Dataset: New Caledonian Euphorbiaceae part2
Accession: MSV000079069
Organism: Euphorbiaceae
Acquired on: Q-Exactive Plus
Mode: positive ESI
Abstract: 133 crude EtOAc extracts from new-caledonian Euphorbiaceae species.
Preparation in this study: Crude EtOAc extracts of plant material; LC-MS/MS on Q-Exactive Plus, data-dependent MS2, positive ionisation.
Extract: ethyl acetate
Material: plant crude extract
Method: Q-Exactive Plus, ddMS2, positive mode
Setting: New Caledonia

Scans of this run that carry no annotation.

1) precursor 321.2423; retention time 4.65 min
mz	norm. int.
69.0705	241
95.0859	327
109.1014	284
131.0854	239
133.1011	239
143.0858	215
145.1012	249
153.1273	450
157.1011	177
171.1168	275
175.1117	412
175.1482	191
183.1168	225
187.1118	207
227.1795	453
229.1585	181
239.1792	236
257.1901	187
257.2260	175
267.2104	425
285.2211	999
303.2318	294

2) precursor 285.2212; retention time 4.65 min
mz	norm. int.
69.0704	163
81.0704	135
95.0859	244
109.1015	146
131.0854	189
143.0855	192
145.1011	194
157.1011	174
159.1169	149
171.1167	195
173.1327	152
183.1169	192
185.1326	140
187.1481	158
197.1323	164
211.1479	200
225.1633	137
227.1791	278
229.1586	174
239.1792	177
267.2106	454
285.2209	999

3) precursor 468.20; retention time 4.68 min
mz	norm. int.
105.0338	999
106.0370	124
117.0698	61
224.1066	431
225.1104	133
264.1394	48
274.0847	74
385.1898	88
386.1931	61
407.1728	363
408.1755	267
468.1965	259

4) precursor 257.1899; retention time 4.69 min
mz	norm. int.
95.0859	178
107.0859	177
109.1015	200
119.0857	217
121.1013	999
131.0856	245
133.1012	164
135.0806	248
143.0853	239
145.1011	474
157.1012	366
159.1168	379
169.1010	160
171.1167	278
173.1325	413
183.1169	232
197.1324	181
199.1480	515
213.1634	170
215.1792	160
239.1792	254
257.1898	742

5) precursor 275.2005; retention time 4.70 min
mz	norm. int.
55.0549	245
67.0549	324
69.0704	256
79.0548	289
81.0704	448
91.0546	409
93.0703	396
95.0859	373
105.0701	811
107.0858	383
109.1014	185
119.0857	721
121.1013	270
131.0857	240
133.1012	999
134.1042	200
135.1167	183
145.1012	278
147.1168	611
159.1167	216
161.1325	200
275.2003	558

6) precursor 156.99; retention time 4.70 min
mz	norm. int.
63.0028	21
72.9377	25
74.9381	291
78.9975	179
92.9485	91
97.0079	303
102.0918	26
106.9922	919
110.0716	23
113.9638	23
115.9643	954
125.0026	999
126.9558	32
130.0081	24
133.9746	166
142.0777	22

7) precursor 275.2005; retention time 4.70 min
mz	norm. int.
55.0549	188
67.0548	291
69.0705	242
79.0547	183
81.0704	326
83.0859	142
91.0546	449
93.0702	322
95.0859	302
105.0701	791
107.0857	276
109.1015	130
119.0857	773
121.1013	219
131.0855	229
133.1012	999
145.1011	300
147.1167	740
159.1166	226
161.1324	187
173.1326	146
275.2002	813

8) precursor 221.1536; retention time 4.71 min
mz	norm. int.
69.0704	58
81.0702	50
85.0288	59
93.0702	57
95.0859	69
101.9501	46
105.0700	58
107.0857	70
119.0857	100
121.1012	95
133.1012	226
135.1167	61
151.0753	137
161.1323	682
162.1357	68
163.1119	46
165.0909	58
174.9845	141
175.1477	61
179.1429	88
203.1431	58
221.1534	999

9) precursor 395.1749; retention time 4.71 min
mz	norm. int.
98.0967	999
99.1002	30
182.1537	166
311.1166	508
312.1214	51
395.1737	36

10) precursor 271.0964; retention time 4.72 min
mz	norm. int.
241.0491	10
256.0725	452
257.0760	45
271.0960	999

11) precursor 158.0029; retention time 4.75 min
mz	norm. int.
55.9351	142
72.9377	24
74.9380	81
76.9334	44
78.9975	198
88.9688	24
90.9480	35
92.9484	26
97.0079	309
102.0916	37
106.9922	999
107.9507	30
115.9642	199
117.9596	140
125.0026	957
128.9508	189
133.9747	34
135.9453	87
135.9698	23
146.9612	43
153.9558	24
158.0028	23

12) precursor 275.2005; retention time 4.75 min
mz	norm. int.
55.0549	276
67.0548	356
69.0704	282
79.0547	373
81.0703	629
91.0546	501
93.0703	580
95.0858	358
105.0701	885
107.0857	396
109.1014	214
119.0856	778
121.1012	366
131.0854	235
133.1011	999
134.1044	267
135.1168	309
145.1010	280
147.1166	538
159.1165	191
161.1320	227
275.1999	479
